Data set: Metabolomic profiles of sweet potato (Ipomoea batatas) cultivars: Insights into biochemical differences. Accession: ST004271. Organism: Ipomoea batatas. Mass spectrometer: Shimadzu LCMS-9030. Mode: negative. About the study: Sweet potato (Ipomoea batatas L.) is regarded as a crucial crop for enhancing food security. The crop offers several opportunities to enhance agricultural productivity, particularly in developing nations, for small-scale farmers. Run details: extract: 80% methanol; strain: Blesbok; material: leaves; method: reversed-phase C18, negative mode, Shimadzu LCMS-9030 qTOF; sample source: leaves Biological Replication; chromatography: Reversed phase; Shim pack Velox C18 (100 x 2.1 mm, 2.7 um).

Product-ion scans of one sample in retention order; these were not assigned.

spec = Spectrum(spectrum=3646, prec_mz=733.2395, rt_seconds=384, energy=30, data=[(586.173, 10), (601.196, 8), (614.059, 7), (614.204, 88), (659.201, 6), (687.230, 17), (688.248, 8), (689.242, 10), (733.241, 100)])

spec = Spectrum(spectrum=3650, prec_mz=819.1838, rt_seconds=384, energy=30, data=[(100.933, 45), (130.944, 100)])

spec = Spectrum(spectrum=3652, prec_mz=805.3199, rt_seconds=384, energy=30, data=[(100.931, 8), (116.929, 13), (128.950, 100), (130.943, 11), (397.140, 7)])

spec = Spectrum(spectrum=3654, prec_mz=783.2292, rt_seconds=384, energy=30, data=[(100.933, 15), (614.203, 30), (783.230, 100)])

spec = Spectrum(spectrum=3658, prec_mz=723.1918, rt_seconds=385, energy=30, data=[(101.025, 9), (113.024, 4), (125.024, 9), (143.035, 4), (161.045, 5), (179.056, 8), (180.061, 5), (235.083, 13), (236.087, 7), (277.218, 49), (278.221, 43), (279.223, 26), (287.079, 4), (306.093, 4), (397.135, 66), (398.139, 79), (399.141, 100), (415.147, 27), (416.149, 32), (417.152, 41), (677.364, 7)])

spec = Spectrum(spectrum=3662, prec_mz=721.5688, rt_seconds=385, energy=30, data=[(101.024, 5), (125.024, 5), (161.045, 5), (179.056, 5), (235.082, 13), (277.217, 55), (397.136, 100), (415.146, 40)])

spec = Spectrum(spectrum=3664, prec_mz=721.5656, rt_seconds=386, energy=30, data=[(101.024, 5), (119.034, 4), (125.024, 4), (161.045, 4), (179.056, 5), (235.083, 12), (277.217, 56), (305.088, 4), (397.136, 100), (415.147, 41)])

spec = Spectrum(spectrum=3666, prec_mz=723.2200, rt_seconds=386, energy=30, data=[(101.024, 11), (113.025, 6), (119.035, 7), (125.024, 12), (143.034, 4), (161.045, 5), (179.056, 8), (235.082, 17), (236.087, 10), (237.089, 4), (277.218, 65), (278.220, 44), (279.223, 26), (287.074, 4), (288.081, 5), (305.088, 6), (306.090, 4), (307.094, 5), (397.135, 73), (397.246, 4), (398.139, 98), (399.141, 100), (415.146, 25), (416.151, 34), (417.151, 40), (723.210, 7)])

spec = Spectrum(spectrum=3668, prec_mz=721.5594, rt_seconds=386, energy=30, data=[(101.024, 4), (125.024, 5), (161.045, 4), (179.056, 5), (235.082, 11), (277.217, 50), (397.136, 100), (415.146, 41)])

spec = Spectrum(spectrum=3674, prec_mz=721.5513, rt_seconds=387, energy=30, data=[(101.024, 4), (119.035, 5), (125.024, 5), (143.035, 4), (161.045, 4), (179.056, 6), (235.083, 12), (277.218, 54), (305.088, 4), (397.136, 100), (415.146, 44)])

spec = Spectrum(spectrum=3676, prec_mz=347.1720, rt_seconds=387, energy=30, data=[(217.073, 87), (301.166, 100)])

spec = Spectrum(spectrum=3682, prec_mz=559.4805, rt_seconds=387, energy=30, data=[(253.093, 11), (277.217, 100)])

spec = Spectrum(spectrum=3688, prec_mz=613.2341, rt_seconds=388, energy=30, data=[(100.933, 89), (116.928, 100), (125.837, 11), (150.949, 13), (156.960, 19), (166.944, 22), (167.951, 31), (226.963, 35), (277.218, 32), (361.151, 28), (387.167, 39), (435.185, 76), (577.213, 39), (595.226, 31)])

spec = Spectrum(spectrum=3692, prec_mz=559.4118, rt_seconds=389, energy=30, data=[(253.093, 11), (277.217, 100)])

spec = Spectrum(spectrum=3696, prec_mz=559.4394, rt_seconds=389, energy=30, data=[(253.093, 11), (277.218, 100)])

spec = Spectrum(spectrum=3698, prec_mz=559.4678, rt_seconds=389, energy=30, data=[(253.093, 11), (277.217, 100)])

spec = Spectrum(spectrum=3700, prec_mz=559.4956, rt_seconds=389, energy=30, data=[(253.093, 11), (277.217, 100)])

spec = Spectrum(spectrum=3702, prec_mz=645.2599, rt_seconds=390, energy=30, data=[(100.933, 100), (130.944, 89)])

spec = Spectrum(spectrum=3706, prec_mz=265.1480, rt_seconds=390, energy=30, data=[(265.148, 100)])

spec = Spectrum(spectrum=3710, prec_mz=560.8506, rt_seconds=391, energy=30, data=[(253.093, 11), (254.097, 8), (255.098, 9), (277.217, 100), (278.221, 84), (279.224, 79)])

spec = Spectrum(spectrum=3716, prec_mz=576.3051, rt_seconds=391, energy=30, data=[(152.992, 24), (164.985, 25), (225.008, 100), (379.282, 39)])

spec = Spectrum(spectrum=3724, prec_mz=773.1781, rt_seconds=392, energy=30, data=[(100.933, 35), (130.944, 100)])

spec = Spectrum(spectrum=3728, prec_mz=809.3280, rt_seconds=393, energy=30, data=[(100.933, 55), (130.944, 100), (295.229, 7)])

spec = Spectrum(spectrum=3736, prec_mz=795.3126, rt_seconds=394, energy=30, data=[(116.928, 100)])

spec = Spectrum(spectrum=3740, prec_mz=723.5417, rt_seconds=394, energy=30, data=[(161.045, 5), (179.055, 6), (235.083, 11), (279.233, 51), (305.088, 5), (397.136, 100), (397.262, 4), (415.146, 40)])

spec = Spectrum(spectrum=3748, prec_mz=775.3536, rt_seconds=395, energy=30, data=[(100.933, 70), (130.945, 100), (131.945, 22)])

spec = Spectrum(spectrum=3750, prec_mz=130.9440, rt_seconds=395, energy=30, data=[(100.934, 100)])

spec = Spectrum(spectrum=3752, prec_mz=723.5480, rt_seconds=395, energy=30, data=[(101.024, 4), (161.045, 4), (179.056, 6), (235.083, 11), (279.233, 52), (305.088, 4), (397.136, 100), (415.146, 38)])

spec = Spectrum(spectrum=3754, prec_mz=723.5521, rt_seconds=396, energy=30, data=[(113.024, 4), (119.034, 4), (125.024, 5), (161.045, 5), (179.056, 5), (235.082, 14), (279.233, 52), (305.089, 4), (397.136, 100), (415.146, 39)])

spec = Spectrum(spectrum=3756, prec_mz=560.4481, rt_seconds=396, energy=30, data=[(253.093, 11), (254.096, 6), (277.217, 60), (278.221, 100)])
